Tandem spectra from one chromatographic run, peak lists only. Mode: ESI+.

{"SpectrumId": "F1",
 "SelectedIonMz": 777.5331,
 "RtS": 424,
 "mz": [382.2714, 383.2738, 418.2459, 348.2891, 420.2370, 420.2858, 419.2523, 226.9481, 243.9556, 732.4911, 449.3756, 555.3073, 295.2931, 348.3719],
 "intensity": [999, 350, 312, 185, 149, 121, 120, 93, 76, 74, 73, 64, 58, 58]}

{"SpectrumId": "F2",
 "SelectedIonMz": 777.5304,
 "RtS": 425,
 "mz": [382.2721, 383.2709, 418.2481, 348.2837, 419.2473, 420.2405, 420.2835, 384.2878, 349.2894, 421.2839, 376.2480, 132.9854, 364.2526, 364.2982],
 "intensity": [999, 520, 409, 347, 197, 193, 166, 158, 156, 129, 114, 100, 100, 96]}

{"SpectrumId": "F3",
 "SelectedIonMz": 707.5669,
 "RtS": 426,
 "mz": [382.2715, 348.2885, 383.2722, 349.2904, 384.2767, 226.9508, 705.4615, 311.7471, 457.1544, 315.1156, 705.2469, 345.2433, 370.7708, 301.1784],
 "intensity": [999, 353, 339, 123, 114, 71, 69, 59, 56, 55, 55, 52, 50, 49]}

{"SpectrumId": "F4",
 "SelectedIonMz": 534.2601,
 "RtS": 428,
 "mz": [534.2599, 436.0815, 146.1078, 226.9479, 532.2361, 424.2523, 504.1287, 531.3903, 532.3118, 208.1390, 358.1344, 169.0266, 407.1992, 430.9001],
 "intensity": [999, 74, 68, 68, 65, 64, 64, 64, 64, 60, 59, 58, 58, 58]}

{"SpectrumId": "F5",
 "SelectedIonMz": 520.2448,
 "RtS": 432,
 "mz": [520.2442, 517.3654, 517.3066, 233.0235, 229.0756, 157.0217, 500.3463, 227.9474, 263.1180, 365.1398, 478.1302, 237.9159, 483.1567, 424.2415],
 "intensity": [999, 153, 132, 91, 89, 78, 78, 72, 72, 72, 72, 70, 70, 69]}

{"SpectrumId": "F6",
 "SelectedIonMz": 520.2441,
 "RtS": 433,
 "mz": [520.2437, 139.0758, 518.3639, 460.1973, 223.1290, 319.2872, 355.2696, 485.0128, 518.6048, 122.0783, 386.8409, 510.2910, 249.1456, 264.0547],
 "intensity": [999, 52, 46, 45, 44, 44, 44, 44, 43, 42, 42, 42, 41, 41]}

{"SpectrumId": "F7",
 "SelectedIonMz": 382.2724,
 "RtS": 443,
 "mz": [382.2715, 380.2774, 340.1889, 339.2054, 290.7040, 226.0344, 281.1467, 116.0501, 294.3086, 189.1623, 379.7500, 148.0726, 175.0460, 271.0214],
 "intensity": [999, 181, 113, 86, 81, 78, 78, 76, 76, 74, 74, 69, 69, 69]}

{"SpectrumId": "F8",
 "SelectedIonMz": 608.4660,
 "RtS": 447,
 "mz": [293.2094, 338.2458, 294.2116, 339.2500],
 "intensity": [999, 228, 186, 53]}

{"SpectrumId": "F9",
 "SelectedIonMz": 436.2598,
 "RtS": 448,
 "mz": [436.2602, 378.2179, 338.2451, 155.0261, 200.0481, 172.0529, 293.2097, 207.1725, 434.3008, 157.0229, 339.2498, 156.0226, 379.2242, 95.0834],
 "intensity": [999, 421, 354, 262, 248, 194, 136, 116, 110, 105, 101, 99, 96, 85]}

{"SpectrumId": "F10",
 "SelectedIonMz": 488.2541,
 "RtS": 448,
 "mz": [488.2534, 279.1934, 173.0820, 293.2067, 352.1523, 171.1004, 278.2146, 184.0836, 322.1356, 329.7421, 472.9615, 290.1852, 447.2978, 486.2870],
 "intensity": [999, 97, 85, 83, 75, 74, 70, 68, 67, 67, 67, 64, 64, 64]}

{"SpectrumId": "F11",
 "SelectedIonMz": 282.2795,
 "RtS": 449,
 "mz": [282.2798, 177.1624, 189.1638, 184.1701, 207.1739, 279.1935, 158.1587, 157.1426, 211.0985, 239.2000, 220.1431, 263.1281, 142.1323, 177.2280],
 "intensity": [999, 35, 29, 27, 25, 21, 20, 18, 18, 18, 17, 17, 16, 16]}

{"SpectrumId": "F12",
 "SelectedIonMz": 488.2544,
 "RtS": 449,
 "mz": [488.2544, 339.2561, 485.7464, 191.1083, 293.2077, 200.9523, 486.2924, 335.1894, 189.1680, 142.9783, 197.7825, 309.3347, 230.0832, 335.7362],
 "intensity": [999, 80, 79, 78, 72, 70, 68, 67, 66, 65, 65, 65, 63, 63]}

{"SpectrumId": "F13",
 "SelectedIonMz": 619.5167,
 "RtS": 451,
 "mz": [338.2450, 339.2469, 337.1068, 341.1783, 304.2575, 340.1761, 340.2503, 337.2698, 338.0963, 286.3167, 308.1530, 392.7047, 213.1045, 305.2596],
 "intensity": [999, 229, 151, 130, 129, 125, 96, 94, 72, 65, 65, 61, 59, 59]}

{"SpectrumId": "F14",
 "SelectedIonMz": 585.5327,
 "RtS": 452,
 "mz": [304.2623, 305.2654, 307.2244, 307.2628, 445.2974, 306.2689, 347.0846, 291.6862, 110.0643, 345.2923, 542.6943, 281.1841, 459.9557, 583.3556],
 "intensity": [999, 185, 139, 38, 30, 29, 29, 27, 25, 25, 24, 24, 24, 24]}

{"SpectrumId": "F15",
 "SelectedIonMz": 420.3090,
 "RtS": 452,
 "mz": [420.3087, 140.0733, 163.0722, 342.2075, 310.1722, 363.2038, 161.1135, 226.9485, 216.9217, 293.2148, 295.1602, 281.1208, 285.0923, 350.8993],
 "intensity": [999, 76, 73, 66, 63, 63, 62, 59, 57, 57, 56, 55, 48, 48]}

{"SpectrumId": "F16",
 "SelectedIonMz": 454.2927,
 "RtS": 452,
 "mz": [454.2948, 422.2690, 140.0639, 393.9166, 149.1356, 191.1415, 424.1811, 209.1572, 183.0254, 219.0609, 247.9386, 297.2187, 335.0768, 352.3772],
 "intensity": [999, 75, 70, 70, 68, 66, 66, 63, 62, 62, 62, 62, 62, 62]}

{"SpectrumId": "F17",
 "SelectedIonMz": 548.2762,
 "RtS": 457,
 "mz": [548.2754, 505.2692, 545.3486, 275.1971, 363.2639, 404.4450, 546.3742, 483.3234, 167.0736, 164.0671, 225.1826, 249.1430, 316.2263, 293.2114],
 "intensity": [999, 119, 116, 103, 90, 88, 87, 85, 82, 78, 75, 75, 75, 73]}

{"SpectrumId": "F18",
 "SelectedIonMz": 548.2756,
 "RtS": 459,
 "mz": [548.2741, 159.1211, 270.0429, 110.1078, 545.3571, 275.2010, 293.2444, 153.0248, 401.1096, 408.1194, 161.0954, 484.2818, 431.0365, 432.2431],
 "intensity": [999, 62, 58, 57, 57, 54, 52, 50, 49, 49, 48, 47, 46, 46]}

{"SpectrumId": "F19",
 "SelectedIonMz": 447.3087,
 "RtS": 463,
 "mz": [447.3095, 279.1946, 145.1016, 445.2915, 399.3062, 310.9433, 445.2462, 189.1232, 191.1075, 365.1440, 192.1109, 226.9529, 191.0880, 175.0066],
 "intensity": [999, 380, 189, 154, 114, 110, 110, 108, 108, 108, 104, 102, 97, 91]}

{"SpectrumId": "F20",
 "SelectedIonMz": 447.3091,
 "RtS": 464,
 "mz": [447.3072, 279.1915, 191.1032, 444.3387, 280.1956, 109.1006, 445.2930, 437.7141, 259.2516, 203.1442, 169.1454, 190.0472, 359.2911, 220.1100],
 "intensity": [999, 230, 91, 44, 34, 32, 31, 29, 27, 27, 26, 26, 26, 26]}

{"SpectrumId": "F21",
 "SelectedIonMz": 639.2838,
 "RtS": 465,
 "mz": [639.2832, 637.3016, 579.2562, 578.2800, 577.2827, 479.2120, 580.2691, 581.2599, 535.2717, 503.2436, 562.2872, 547.2681, 554.7762, 591.2990],
 "intensity": [999, 459, 302, 208, 181, 165, 160, 138, 95, 94, 81, 76, 76, 76]}

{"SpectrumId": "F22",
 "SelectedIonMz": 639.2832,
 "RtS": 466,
 "mz": [639.2797, 579.2579, 637.3007, 562.2983, 301.1809, 577.2792, 578.2833, 547.2634, 580.2582, 548.2822, 451.2284, 607.2934, 448.6659, 636.3455],
 "intensity": [999, 555, 353, 146, 144, 140, 104, 100, 98, 89, 84, 82, 78, 73]}

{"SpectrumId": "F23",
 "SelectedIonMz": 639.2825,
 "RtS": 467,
 "mz": [639.2811, 579.2662, 637.2900, 562.2974, 580.2631, 133.1022, 611.2450, 419.2175, 442.2723, 238.1273, 255.1403, 301.1969, 200.0836, 635.4176],
 "intensity": [999, 275, 227, 155, 145, 120, 120, 114, 105, 97, 97, 97, 95, 93]}

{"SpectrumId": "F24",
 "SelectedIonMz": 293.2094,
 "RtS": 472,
 "mz": [293.2088, 158.9658, 160.1331, 235.0941, 236.9194, 291.1565, 290.7055, 195.0794, 246.0676, 123.0809, 215.1456, 257.2531, 248.9670, 250.0642],
 "intensity": [999, 135, 64, 40, 37, 34, 32, 32, 32, 30, 30, 29, 28, 28]}

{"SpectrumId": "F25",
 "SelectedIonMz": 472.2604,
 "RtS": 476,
 "mz": [472.2597, 436.2823, 238.0812, 292.1380, 404.2545, 176.1079, 437.2823, 469.5410, 226.0852, 239.0872, 388.8560, 181.0556, 252.8761, 441.3279],
 "intensity": [999, 37, 25, 18, 15, 10, 9, 8, 8, 7, 7, 7, 7, 7]}

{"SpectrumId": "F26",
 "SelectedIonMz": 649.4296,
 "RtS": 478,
 "mz": [279.2651, 636.4165, 461.4034, 646.5788, 348.3098, 347.2849, 361.3272, 634.4487, 544.5142, 460.3347, 217.1418, 390.2813, 582.1429, 227.1689],
 "intensity": [999, 947, 800, 768, 758, 747, 715, 620, 610, 600, 578, 568, 568, 536]}

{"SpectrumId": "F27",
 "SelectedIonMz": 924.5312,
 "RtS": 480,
 "mz": [472.3826, 474.3802, 473.3863, 475.3843, 922.2546, 436.3957, 476.3843],
 "intensity": [999, 408, 279, 168, 84, 66, 23]}

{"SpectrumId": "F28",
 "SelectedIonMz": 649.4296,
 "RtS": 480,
 "mz": [649.4298, 279.1919, 461.2953, 307.1914, 462.2961, 603.3812, 347.1787, 365.1323, 604.3879, 591.2513, 279.1526, 347.2154, 537.7618, 144.8116],
 "intensity": [999, 132, 83, 70, 68, 68, 63, 56, 53, 50, 47, 46, 46, 43]}

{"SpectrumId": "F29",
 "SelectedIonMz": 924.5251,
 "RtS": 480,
 "mz": [472.2597, 474.2574, 473.2624, 475.2574, 436.2805, 922.0053, 476.2600],
 "intensity": [999, 419, 361, 130, 65, 64, 36]}

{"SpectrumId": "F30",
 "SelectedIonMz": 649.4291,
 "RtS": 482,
 "mz": [649.4312, 603.3901, 279.1922, 647.4227, 347.1851, 461.2888, 462.3024, 307.1951, 604.3896, 308.2241, 226.9543, 316.3893, 375.2205, 361.2754],
 "intensity": [999, 76, 65, 59, 47, 45, 43, 43, 35, 33, 30, 30, 29, 27]}

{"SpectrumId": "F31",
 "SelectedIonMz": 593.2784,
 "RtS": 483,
 "mz": [593.2776, 565.2775, 590.4293, 549.2493, 493.2426, 579.2566, 591.4222, 524.2696, 578.2616, 577.2977, 307.2257, 109.1015, 159.1211, 550.2543],
 "intensity": [999, 275, 220, 188, 163, 157, 148, 133, 133, 127, 121, 112, 110, 110]}

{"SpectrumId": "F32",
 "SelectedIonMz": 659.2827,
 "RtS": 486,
 "mz": [659.2804, 619.2866, 657.3933, 642.2626, 641.2693, 288.9306, 279.1943, 343.2269, 610.2552, 609.2545, 123.1182, 278.1146, 147.0836, 461.2996],
 "intensity": [999, 209, 189, 169, 161, 143, 135, 124, 124, 117, 115, 115, 113, 113]}

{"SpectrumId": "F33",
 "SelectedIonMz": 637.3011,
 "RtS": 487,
 "mz": [637.2968, 577.2812, 477.2251, 578.2858, 607.2559, 608.2505, 226.9455, 448.1880, 476.2264, 579.2817, 609.2615, 634.4316, 519.2385, 548.2461],
 "intensity": [999, 267, 197, 183, 154, 129, 127, 114, 114, 107, 81, 76, 72, 70]}

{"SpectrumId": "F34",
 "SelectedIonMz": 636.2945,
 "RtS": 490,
 "mz": [636.2903, 607.2557, 608.2559, 579.2596, 577.2800, 519.2458, 547.2335, 448.1873, 476.2227, 477.2286, 449.1827, 579.2134, 633.4398, 226.9445],
 "intensity": [999, 573, 302, 226, 205, 192, 188, 178, 151, 147, 143, 139, 137, 128]}

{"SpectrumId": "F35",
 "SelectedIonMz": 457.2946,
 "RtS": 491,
 "mz": [457.2931, 376.7382, 395.2791, 161.1003, 214.9206, 450.2527, 405.2052, 430.1935, 239.1822, 244.1292, 163.1184, 205.1168, 435.8175, 443.3409],
 "intensity": [999, 56, 46, 41, 40, 40, 39, 39, 38, 37, 36, 36, 36, 36]}

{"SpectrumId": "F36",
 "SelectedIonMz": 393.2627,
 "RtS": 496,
 "mz": [393.2614, 131.0493, 184.0512, 148.0775, 186.0535, 228.2340, 185.0549, 167.0255, 279.1928, 314.1798, 293.2207, 391.2794, 183.8539, 229.2411],
 "intensity": [999, 101, 74, 42, 41, 34, 28, 22, 21, 16, 14, 14, 13, 13]}

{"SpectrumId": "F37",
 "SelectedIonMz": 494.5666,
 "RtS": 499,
 "mz": [494.5638, 288.9251, 491.2516, 285.1076, 283.1774, 492.2655, 330.1098, 393.1367, 454.2516, 337.2462, 392.2493, 491.3002, 353.2875, 478.7080],
 "intensity": [999, 87, 70, 68, 63, 61, 59, 58, 57, 56, 56, 56, 54, 54]}

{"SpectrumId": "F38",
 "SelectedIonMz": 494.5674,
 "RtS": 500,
 "mz": [494.5644, 226.9500, 288.9218, 365.1544, 492.5526, 356.9154, 492.2555, 491.2549, 461.7054, 165.0880, 220.0301, 455.3044, 463.2719, 218.1947],
 "intensity": [999, 192, 143, 123, 120, 103, 103, 90, 76, 71, 70, 68, 68, 67]}

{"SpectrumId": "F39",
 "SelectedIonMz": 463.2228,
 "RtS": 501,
 "mz": [463.2213, 163.1100, 332.1172, 426.3226, 460.3732, 426.2692, 418.3715, 105.0711, 403.3890, 189.0474, 401.7797, 333.1844, 199.0663, 279.1914],
 "intensity": [999, 52, 40, 36, 36, 36, 35, 34, 34, 33, 33, 32, 31, 31]}

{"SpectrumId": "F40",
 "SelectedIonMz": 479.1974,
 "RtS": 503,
 "mz": [479.1987, 476.2564, 477.3194, 279.1927, 477.3603, 145.0991, 169.0421, 111.0118, 319.2699, 415.0519, 441.0896, 301.2148, 437.0403, 273.1881],
 "intensity": [999, 134, 121, 114, 106, 103, 97, 92, 84, 78, 77, 75, 75, 71]}

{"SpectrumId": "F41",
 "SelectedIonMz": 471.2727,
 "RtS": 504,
 "mz": [471.2712, 469.5459, 96.0813, 204.1125, 273.1119, 468.5288, 278.1939, 172.0776, 288.9313, 138.1338, 419.2338, 469.3044, 254.1400, 293.1252],
 "intensity": [999, 52, 51, 45, 45, 44, 42, 41, 41, 40, 40, 40, 39, 38]}

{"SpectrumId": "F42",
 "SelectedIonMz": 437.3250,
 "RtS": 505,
 "mz": [437.3229, 435.3013, 179.1048, 185.0342, 107.0899, 367.2757, 103.0548, 133.0609, 350.8827, 111.0473, 204.1637, 284.1307, 375.3067, 329.9762],
 "intensity": [999, 223, 206, 173, 128, 124, 108, 102, 100, 93, 93, 93, 93, 85]}

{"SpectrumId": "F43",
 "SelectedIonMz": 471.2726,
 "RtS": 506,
 "mz": [471.2711, 468.5439, 175.9577, 383.8476, 339.6920, 135.0517, 469.2557, 329.9434, 341.8412, 171.0842, 176.1082, 396.7952, 307.2157, 375.2208],
 "intensity": [999, 27, 26, 22, 22, 20, 20, 19, 19, 19, 18, 18, 17, 17]}

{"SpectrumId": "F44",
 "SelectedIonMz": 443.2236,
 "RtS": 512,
 "mz": [443.2213, 279.2013, 441.2597, 199.1445, 206.1536, 136.1180, 375.2445, 288.1445, 153.0639, 315.1753, 151.1200, 329.0623, 381.2401, 165.0727],
 "intensity": [999, 82, 81, 79, 68, 67, 67, 65, 64, 64, 60, 60, 60, 59]}

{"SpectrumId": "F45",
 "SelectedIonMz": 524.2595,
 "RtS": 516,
 "mz": [522.5943, 522.2592, 462.2398, 524.2552, 166.0837, 464.2392, 457.3406, 397.2118, 293.2047, 228.1512, 450.3238, 218.9155, 404.2847, 215.1625],
 "intensity": [999, 669, 281, 244, 204, 168, 136, 93, 91, 89, 88, 81, 79, 77]}

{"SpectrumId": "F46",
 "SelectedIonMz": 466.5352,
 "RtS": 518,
 "mz": [466.5346, 464.3109, 463.2216, 153.1011, 354.2723, 395.1728, 370.3152, 265.9797, 205.1151, 288.9227, 123.1162, 242.2890, 227.1219, 243.2875],
 "intensity": [999, 106, 97, 82, 77, 71, 69, 64, 62, 62, 61, 61, 60, 60]}

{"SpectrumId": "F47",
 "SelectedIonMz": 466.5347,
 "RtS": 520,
 "mz": [466.5341, 463.3269, 158.9781, 366.2781, 399.2505, 225.0750, 464.2139, 223.0671, 122.0695, 219.1047, 419.3246, 357.1447, 380.0722, 463.2679],
 "intensity": [999, 92, 89, 87, 78, 67, 66, 64, 61, 61, 61, 57, 57, 55]}

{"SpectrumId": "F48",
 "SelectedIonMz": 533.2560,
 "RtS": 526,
 "mz": [533.2534, 516.2447, 515.2427, 471.2511, 500.2203, 505.2559, 235.1287, 517.2542, 263.1309, 499.2081, 476.2215, 501.2203, 477.2402, 153.0666],
 "intensity": [999, 300, 230, 126, 118, 105, 80, 78, 71, 68, 67, 64, 62, 59]}

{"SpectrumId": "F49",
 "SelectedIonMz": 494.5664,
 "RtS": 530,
 "mz": [494.5651, 109.1054, 145.1012, 344.2523, 463.7988, 288.9221, 293.2096, 411.8541, 477.3158, 478.7735, 492.8102, 435.2978, 159.1107, 362.9266],
 "intensity": [999, 43, 41, 37, 37, 37, 37, 37, 37, 37, 37, 36, 35, 35]}

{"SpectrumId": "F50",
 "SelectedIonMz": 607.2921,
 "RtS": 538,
 "mz": [607.2885, 533.2518, 535.2638, 534.2617, 605.3901, 536.2659, 245.1563, 343.2267, 279.1975, 204.8896, 165.1250, 317.2173, 270.0226, 519.2542],
 "intensity": [999, 368, 245, 135, 103, 82, 79, 79, 77, 76, 75, 75, 69, 69]}

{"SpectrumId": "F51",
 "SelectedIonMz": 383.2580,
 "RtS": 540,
 "mz": [383.2563, 381.2951, 273.1850, 295.1903, 257.1350, 144.0988, 243.1758, 317.1612, 186.9299, 280.1266, 350.3247, 105.0650, 297.9219, 307.1541],
 "intensity": [999, 107, 73, 71, 68, 67, 67, 65, 63, 62, 62, 56, 54, 54]}

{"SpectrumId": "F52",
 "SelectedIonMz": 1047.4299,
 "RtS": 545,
 "mz": [645.2692, 646.2702, 647.2772, 425.1443, 226.9560, 648.2770, 643.2380, 421.2466, 688.7217, 535.3053, 696.8570, 424.1431, 782.7401, 1028.7079],
 "intensity": [999, 436, 185, 70, 62, 50, 46, 45, 41, 40, 40, 38, 38, 38]}

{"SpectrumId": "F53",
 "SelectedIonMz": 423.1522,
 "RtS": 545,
 "mz": [423.1519, 421.2943, 343.2245, 146.9640, 201.1593, 295.1958, 344.2246, 288.9262, 421.2466, 365.3297, 265.7847, 420.4414, 230.1974, 260.0534],
 "intensity": [999, 99, 44, 12, 11, 9, 9, 8, 8, 8, 8, 8, 7, 7]}

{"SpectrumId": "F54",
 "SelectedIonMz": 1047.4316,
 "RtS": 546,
 "mz": [645.2679, 646.2701, 647.2749, 217.1115, 226.9465, 657.8610, 648.2858, 423.1350, 315.9214, 376.2131, 307.0594, 425.1431, 177.0475, 1019.5279],
 "intensity": [999, 719, 236, 82, 80, 59, 58, 57, 56, 53, 51, 50, 49, 49]}

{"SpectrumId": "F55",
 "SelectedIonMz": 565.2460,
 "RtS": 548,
 "mz": [565.2451, 185.1221, 521.2624, 395.2104, 493.2554, 537.2513, 563.4001, 362.9237, 226.9525, 421.2302, 504.2437, 488.2320, 273.1917, 505.2432],
 "intensity": [999, 172, 160, 157, 120, 116, 113, 108, 99, 94, 83, 81, 77, 75]}

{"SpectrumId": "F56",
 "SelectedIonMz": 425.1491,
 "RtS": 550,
 "mz": [425.1504, 423.1512, 423.3462, 343.2255, 218.9131, 237.1982, 303.2009, 123.1140, 221.1568, 324.1784, 313.2249, 167.1018, 357.1732, 203.1842],
 "intensity": [999, 940, 454, 96, 65, 65, 63, 62, 59, 59, 58, 57, 57, 56]}

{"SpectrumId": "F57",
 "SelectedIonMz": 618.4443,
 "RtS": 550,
 "mz": [618.4451, 361.2340, 279.1931, 159.2014, 414.8737, 280.2020, 220.9379, 284.0341, 380.2079, 362.2409, 349.1484, 486.8738, 503.3680, 277.2294],
 "intensity": [999, 363, 255, 194, 184, 172, 165, 165, 165, 162, 159, 159, 159, 156]}

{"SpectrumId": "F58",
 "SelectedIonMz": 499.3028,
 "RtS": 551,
 "mz": [499.3022, 226.9534, 496.5823, 497.2593, 280.2398, 381.7890, 111.0811, 341.1436, 342.1810, 454.3166, 282.3194, 283.2632, 457.2313, 149.9872],
 "intensity": [999, 89, 62, 52, 49, 45, 44, 40, 40, 37, 36, 36, 36, 35]}

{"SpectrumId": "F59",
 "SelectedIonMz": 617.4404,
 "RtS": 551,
 "mz": [617.4401, 279.1923, 361.2356, 280.2018, 615.4062, 344.2421, 534.3428, 263.1246, 426.1335, 159.0483, 466.8911, 239.1794, 268.0937, 615.4956],
 "intensity": [999, 316, 129, 100, 88, 64, 64, 61, 60, 58, 58, 57, 57, 56]}

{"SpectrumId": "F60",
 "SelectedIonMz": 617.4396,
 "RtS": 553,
 "mz": [617.4401, 279.1934, 361.2348, 123.1051, 200.1798, 614.3475, 425.9075, 506.9837, 615.4184, 335.1634, 440.7386, 329.2470, 335.2509, 226.9479],
 "intensity": [999, 207, 73, 45, 43, 43, 41, 39, 39, 38, 34, 33, 33, 32]}

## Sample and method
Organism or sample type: Cyanobacteria
Acquired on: maXis
Preparation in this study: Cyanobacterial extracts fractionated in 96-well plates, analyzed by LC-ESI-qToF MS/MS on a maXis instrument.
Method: LC-ESI-qToF MS/MS, maXis
Data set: Cyanobacteria
